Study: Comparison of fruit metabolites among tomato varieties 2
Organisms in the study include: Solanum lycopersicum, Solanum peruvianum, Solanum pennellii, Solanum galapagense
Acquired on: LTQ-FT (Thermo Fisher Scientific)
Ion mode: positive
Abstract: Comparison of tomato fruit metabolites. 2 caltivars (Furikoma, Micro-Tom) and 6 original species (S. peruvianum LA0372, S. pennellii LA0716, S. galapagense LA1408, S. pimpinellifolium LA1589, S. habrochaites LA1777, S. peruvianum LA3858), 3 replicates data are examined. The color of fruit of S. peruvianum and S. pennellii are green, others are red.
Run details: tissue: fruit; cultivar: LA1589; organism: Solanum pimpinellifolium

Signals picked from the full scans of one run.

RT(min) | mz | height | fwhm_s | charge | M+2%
14.84 | 237.160 | 3.3e4 | 9 | - | -
14.84 | 249.207 | 3.2e4 | 5 | - | -
14.84 | 281.157 | 1.8e4 | 13 | - | -
14.87 | 343.105 | 4.4e4 | 9 | - | -
14.87 | 309.998 | 1.0e4 | 21 | - | -
14.87 | 308.001 | 9.9e3 | 20 | - | -
14.90 | 378.040 | 2.1e4 | 20 | - | -
14.90 | 610.295 | 9.2e3 | 45 | - | -
14.93 | 446.148 | 4.8e4 | 9 | - | -
14.93 | 325.185 | 3.2e4 | 9 | - | -
14.93 | 1119.726 | 9.8e3 | 51 | - | -
14.93 | 380.043 | 4.6e3 | 18 | - | -
14.99 | 336.165 | 3.5e4 | 9 | - | -
14.99 | 308.134 | 3.0e4 | 9 | - | -
15.02 | 517.155 | 9.2e4 | 9 | - | -
15.02 | 631.199 | 2.7e4 | 9 | - | -
15.02 | 229.155 | 1.9e4 | 9 | - | -
15.02 | 517.148 | 1.5e4 | 7 | - | -
15.11 | 142.098 | 3.7e4 | 15 | - | -
15.14 | 383.191 | 2.5e4 | 7 | - | -
15.14 | 171.076 | 1.5e4 | 33 | - | -
15.14 | 343.102 | 1.1e4 | 7 | - | -
15.14 | 391.284 | 1.1e4 | 23 | - | -
15.20 | 384.169 | 2.9e4 | 7 | - | -
15.20 | 501.160 | 2.1e4 | 7 | - | -
15.20 | 281.150 | 1.8e4 | 10 | - | -
15.20 | 810.882 | 1.3e4 | 22 | - | -
15.22 | 236.184 | 4.3e4 | 38 | - | -
15.22 | 540.612 | 3.4e4 | 86 | - | -
15.22 | 249.206 | 3.1e4 | 22 | - | -
15.28 | 472.139 | 7.2e4 | 11 | - | -
15.28 | 459.157 | 2.5e4 | 10 | 1 | -
15.28 | 472.132 | 1.4e4 | 10 | - | -
15.28 | 812.418 | 9.6e3 | 23 | - | -
15.28 | 143.118 | 8.0e3 | 18 | - | -
15.31 | 187.144 | 3.3e4 | 18 | - | -
15.31 | 401.137 | 2.8e4 | 8 | - | -
15.31 | 487.166 | 2.2e4 | 8 | - | -
15.31 | 239.212 | 1.1e4 | 10 | - | -
15.31 | 309.998 | 1.1e4 | 67 | - | -
